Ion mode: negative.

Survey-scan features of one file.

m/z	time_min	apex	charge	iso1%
672.656	0.01	9.8e5	-	-
700.651	0.01	8.9e5	-	-
556.721	0.02	1.9e6	-	-
480.794	0.02	1.8e6	-	-
555.722	0.02	1.7e6	-	-
396.789	0.02	1.5e6	-	-
553.725	0.02	1.2e6	-	-
102.948	0.10	5.9e6	-	-
103.920	0.10	2.3e6	-	-
102.948	0.12	5.3e6	-	-
101.024	0.13	4.8e6	-	-
96.969	0.17	3.1e6	-	-
101.024	0.20	4.8e6	-	-
96.969	0.28	2.6e6	-	-
450.840	0.33	9.8e5	1	24
276.915	0.33	2.2e6	1	15
198.923	0.33	2.2e6	-	-
275.907	0.33	1.6e6	-	-
418.890	0.33	1.5e6	1	31
148.949	0.33	1.4e6	1	15
312.904	0.33	1.3e6	-	-
200.920	0.33	1.2e6	-	-
154.933	0.33	1.2e6	-	-
294.881	0.33	9.2e5	1	18
302.915	0.33	9.2e5	-	-
202.919	0.33	8.8e5	-	-
102.988	0.34	1.5e6	-	-
244.965	0.34	1.3e6	-	-
386.941	0.34	1.1e6	1	42
303.913	0.34	1.1e6	-	-
131.984	0.34	1.0e6	-	-
175.969	0.34	9.4e5	-	-
116.928	0.34	6.7e6	-	-
373.060	0.34	5.7e6	-	-
405.010	0.34	2.7e6	-	-
290.022	0.34	1.2e6	-	-
152.002	0.34	1.1e6	-	-
289.034	0.34	1.0e6	-	-
117.928	0.34	8.6e5	-	-
444.211	0.34	8.4e5	-	-
232.131	0.35	6.5e6	1	8
273.194	0.35	3.4e6	1	13
299.024	0.35	3.3e6	-	-
301.020	0.35	1.9e6	-	-
359.017	0.35	1.5e6	-	-
245.024	0.35	1.5e6	-	-
303.019	0.35	1.2e6	-	-
435.247	0.35	1.2e6	1	31
83.036	0.35	1.1e6	-	-
104.927	0.35	1.0e6	-	-
390.122	0.35	9.6e5	-	-
245.063	0.35	8.8e5	-	-
201.033	0.35	8.7e5	-	-
395.054	0.36	4.4e6	-	-
495.154	0.36	2.3e6	-	-
300.119	0.36	1.9e6	-	-
231.084	0.36	1.5e6	-	-
350.145	0.36	1.2e6	-	-
341.182	0.36	1.1e6	-	-
157.011	0.36	1.1e6	-	-
304.140	0.36	9.2e5	-	-
417.049	0.36	6.1e6	1	11
270.108	0.36	4.3e6	-	-
294.954	0.36	4.2e6	-	-
485.036	0.36	3.0e6	-	-
449.162	0.36	2.7e6	-	-
463.042	0.36	2.7e6	-	-
362.942	0.36	2.5e6	-	-
501.010	0.36	2.5e6	-	-
517.149	0.36	1.7e6	-	-
479.016	0.36	1.4e6	-	-
378.916	0.36	1.2e6	-	-
222.038	0.36	1.1e6	-	-
601.110	0.36	1.1e6	-	-
284.124	0.36	1.1e6	-	-
411.029	0.36	1.0e6	-	-
533.123	0.36	9.5e5	-	-
310.928	0.36	9.5e5	-	-
343.041	0.36	9.1e5	-	-
384.936	0.37	4.0e6	-	-
433.023	0.37	3.8e6	-	-
400.910	0.37	3.8e6	-	-
365.035	0.37	3.5e6	-	-
348.897	0.37	2.9e6	-	-
199.070	0.37	2.5e6	-	-
468.897	0.37	2.3e6	-	-
416.884	0.37	2.1e6	-	-
381.174	0.37	2.0e6	-	-
297.048	0.37	1.7e6	-	-
484.872	0.37	1.6e6	-	-
307.090	0.37	1.5e6	-	-
244.032	0.37	1.5e6	-	-
232.923	0.37	1.3e6	-	-
375.077	0.37	1.3e6	-	-
448.997	0.37	1.2e6	-	-
516.984	0.37	1.2e6	-	-
358.025	0.37	8.8e5	-	-
312.020	0.37	8.7e5	-	-
443.127	0.37	8.6e5	-	-
98.955	0.38	5.8e6	-	-
